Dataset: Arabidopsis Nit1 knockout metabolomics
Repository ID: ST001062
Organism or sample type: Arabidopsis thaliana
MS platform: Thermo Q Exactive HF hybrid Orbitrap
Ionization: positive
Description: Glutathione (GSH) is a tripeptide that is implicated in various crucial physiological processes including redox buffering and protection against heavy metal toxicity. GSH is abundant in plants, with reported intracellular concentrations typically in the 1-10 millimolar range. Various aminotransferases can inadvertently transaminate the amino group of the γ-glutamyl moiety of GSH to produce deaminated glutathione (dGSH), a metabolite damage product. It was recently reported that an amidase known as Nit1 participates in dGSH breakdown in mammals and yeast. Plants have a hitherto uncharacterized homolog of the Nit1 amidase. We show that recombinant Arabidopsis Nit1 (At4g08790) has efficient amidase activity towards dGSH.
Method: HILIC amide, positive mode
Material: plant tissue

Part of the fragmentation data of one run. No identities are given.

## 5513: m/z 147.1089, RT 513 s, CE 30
84.0445 (999), 101.0714 (47), 130.0500 (923)

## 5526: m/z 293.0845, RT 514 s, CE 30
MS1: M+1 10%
293.0844 (999), 293.1627 (7)

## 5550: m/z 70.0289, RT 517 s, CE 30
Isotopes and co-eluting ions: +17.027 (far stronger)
53.0024 (15), 70.0289 (999)

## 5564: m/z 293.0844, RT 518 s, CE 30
114.1020 (9), 293.0843 (999)

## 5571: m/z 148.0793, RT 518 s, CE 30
84.0445 (999), 102.0551 (348), 130.0499 (285)

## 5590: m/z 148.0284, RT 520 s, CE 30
84.0445 (999), 102.0550 (362), 130.0500 (256)

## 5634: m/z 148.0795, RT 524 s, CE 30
84.0445 (999), 102.0551 (372), 130.0500 (262)

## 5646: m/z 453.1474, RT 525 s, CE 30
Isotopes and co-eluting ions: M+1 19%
130.0500 (44), 142.0323 (123), 147.0475 (231), 164.0737 (45), 170.0272 (126), 176.9926 (159), 195.0030 (859), 209.0924 (109), 211.1080 (151), 238.0453 (999), 245.0596 (115), 275.1060 (65), 389.1490 (340), 435.1350 (69), 453.1476 (668)

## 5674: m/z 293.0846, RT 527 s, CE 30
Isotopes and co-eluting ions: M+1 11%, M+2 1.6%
70.0651 (7), 118.0688 (14), 119.0714 (6), 203.0516 (5), 293.0844 (999)

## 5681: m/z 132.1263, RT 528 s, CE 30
60.0559 (432), 61.0530 (92), 61.0592 (107), 72.0809 (520), 73.0842 (999), 98.0794 (60), 115.1065 (340)

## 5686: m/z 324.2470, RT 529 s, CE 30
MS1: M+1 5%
60.0559 (74), 72.0809 (92), 114.1027 (75), 131.1292 (999)

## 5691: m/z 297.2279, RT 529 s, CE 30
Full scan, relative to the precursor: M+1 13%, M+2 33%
60.0559 (63), 72.0809 (71), 114.1026 (70), 131.1293 (999)

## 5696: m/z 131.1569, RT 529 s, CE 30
60.0559 (398), 72.0809 (999), 97.0762 (51), 114.1027 (304)

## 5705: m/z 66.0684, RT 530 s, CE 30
55.0294 (108), 55.0546 (999), 59.5639 (77), 60.0558 (386)

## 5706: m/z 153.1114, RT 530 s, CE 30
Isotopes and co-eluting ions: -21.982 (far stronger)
111.0897 (298), 153.1113 (999)

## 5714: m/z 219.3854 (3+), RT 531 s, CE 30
53.0389 (73), 95.0492 (428), 105.0447 (73), 141.0006 (999), 167.7656 (42), 216.3543 (162)

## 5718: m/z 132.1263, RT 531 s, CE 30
60.0559 (430), 61.0530 (94), 61.0592 (106), 72.0809 (518), 73.0842 (999), 98.0795 (61), 115.1065 (322)

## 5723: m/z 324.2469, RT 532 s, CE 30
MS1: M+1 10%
60.0559 (68), 72.0809 (91), 114.1026 (66), 131.1293 (999)

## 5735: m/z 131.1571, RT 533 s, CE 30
60.0559 (382), 72.0809 (999), 97.0762 (51), 114.1027 (310)

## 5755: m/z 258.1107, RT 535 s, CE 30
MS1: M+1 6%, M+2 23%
86.0965 (66), 104.1071 (999), 124.9998 (76), 184.0734 (72), 258.1104 (341)

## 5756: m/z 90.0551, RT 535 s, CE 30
72.0808 (999), 90.0552 (177)

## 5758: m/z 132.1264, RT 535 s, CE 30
60.0560 (415), 61.0530 (72), 61.0593 (88), 72.0809 (542), 73.0842 (999), 98.0796 (66), 115.1067 (326)

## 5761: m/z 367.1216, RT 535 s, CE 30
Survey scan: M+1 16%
367.1210 (999)

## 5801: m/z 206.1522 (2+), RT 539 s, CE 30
51.5359 (7), 51.5387 (7), 58.0654 (17), 60.0810 (9), 70.0652 (5), 84.0809 (48), 128.1067 (10), 138.0916 (5), 183.1493 (14), 184.1568 (35), 206.1521 (999), 241.1545 (45)

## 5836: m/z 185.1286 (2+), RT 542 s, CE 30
58.0654 (179), 67.0544 (118), 84.0809 (999), 85.0649 (195), 98.0782 (100), 128.1066 (47), 153.6126 (421), 154.1143 (40), 176.1231 (52), 185.1287 (906), 195.1495 (66), 240.1707 (607), 241.1544 (513), 352.2237 (309)

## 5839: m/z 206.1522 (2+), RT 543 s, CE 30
51.5357 (8), 51.5387 (7), 58.0655 (15), 60.0809 (8), 84.0809 (48), 128.1068 (8), 138.0915 (7), 143.1543 (10), 183.1498 (9), 184.1570 (37), 206.1521 (999), 215.5690 (8), 241.1546 (42)

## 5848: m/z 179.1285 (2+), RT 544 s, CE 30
60.0810 (70), 67.0544 (151), 70.0653 (100), 76.0216 (49), 84.0809 (999), 85.0649 (218), 92.0783 (122), 124.0758 (53), 142.0863 (71), 147.6125 (461), 148.1143 (45), 152.0707 (225), 169.0972 (91), 170.1230 (63), 179.1286 (684), 183.1493 (70), 228.1709 (638), 229.1545 (477), 281.1499 (52), 340.2232 (240)

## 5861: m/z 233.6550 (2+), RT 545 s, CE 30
70.0653 (954), 76.0216 (89), 84.0808 (126), 114.1026 (52), 116.0707 (510), 153.6125 (70), 170.1176 (86), 173.1402 (56), 176.1232 (50), 197.1397 (67), 216.0843 (41), 225.1417 (155), 233.6551 (999), 240.1701 (203), 306.2173 (207), 334.2121 (115), 351.2392 (441), 369.2492 (278)

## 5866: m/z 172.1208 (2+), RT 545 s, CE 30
59.0494 (50), 67.0545 (240), 84.0809 (964), 85.0649 (226), 95.0493 (53), 140.6047 (496), 141.1063 (82), 155.0456 (47), 169.1337 (999), 170.1378 (59), 172.1213 (596), 197.1285 (250), 214.1552 (658), 215.1392 (335), 240.1721 (55), 326.2080 (277)

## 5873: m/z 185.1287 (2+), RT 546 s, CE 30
58.0655 (157), 67.0544 (124), 84.0809 (999), 85.0650 (191), 98.0785 (93), 128.1074 (55), 153.6125 (399), 154.1137 (43), 176.1236 (58), 185.1287 (813), 195.1490 (62), 223.1441 (43), 240.1709 (620), 241.1543 (513), 352.2233 (305)

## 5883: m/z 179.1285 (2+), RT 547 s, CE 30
60.0810 (41), 67.0544 (137), 70.0652 (97), 76.0217 (452), 84.0809 (999), 85.0650 (208), 92.0786 (102), 116.0166 (107), 124.0756 (49), 142.0867 (73), 144.0112 (97), 147.6125 (449), 148.1140 (43), 152.0708 (239), 162.0220 (175), 169.0977 (70), 170.1238 (57), 179.1286 (711), 183.1496 (72), 228.1708 (654), 229.1546 (474), 281.1503 (63), 340.2232 (244)

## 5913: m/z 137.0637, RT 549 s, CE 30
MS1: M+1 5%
75.0300 (935), 76.0362 (310), 91.0583 (999), 119.0535 (65)

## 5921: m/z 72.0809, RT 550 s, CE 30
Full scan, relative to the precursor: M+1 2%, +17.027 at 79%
55.0546 (15), 72.0808 (999)

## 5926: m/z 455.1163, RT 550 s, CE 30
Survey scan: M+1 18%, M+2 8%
245.1133 (12), 455.1162 (999)

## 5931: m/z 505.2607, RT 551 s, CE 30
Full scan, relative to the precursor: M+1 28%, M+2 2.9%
72.0809 (876), 89.1074 (999)

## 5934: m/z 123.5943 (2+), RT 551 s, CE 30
58.0655 (121), 59.0733 (121), 60.0812 (74), 67.0544 (245), 78.0627 (999), 78.5645 (77), 84.0809 (54), 92.0785 (194), 95.0493 (76), 97.0522 (104), 117.1024 (685), 123.5944 (111), 143.1186 (100), 155.1179 (239), 183.1495 (650), 184.1527 (60), 213.5265 (97), 229.1549 (799), 230.1584 (85)

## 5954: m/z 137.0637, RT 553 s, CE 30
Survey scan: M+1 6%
75.0301 (858), 76.0362 (183), 91.0582 (999), 119.0532 (96), 137.0636 (59)

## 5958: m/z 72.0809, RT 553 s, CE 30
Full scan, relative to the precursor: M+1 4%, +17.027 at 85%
55.0546 (14), 72.0809 (999)

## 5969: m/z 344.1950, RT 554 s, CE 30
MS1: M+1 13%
86.0964 (46), 184.0735 (999)

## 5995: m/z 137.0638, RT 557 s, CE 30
75.0300 (907), 76.0363 (140), 91.0582 (999)
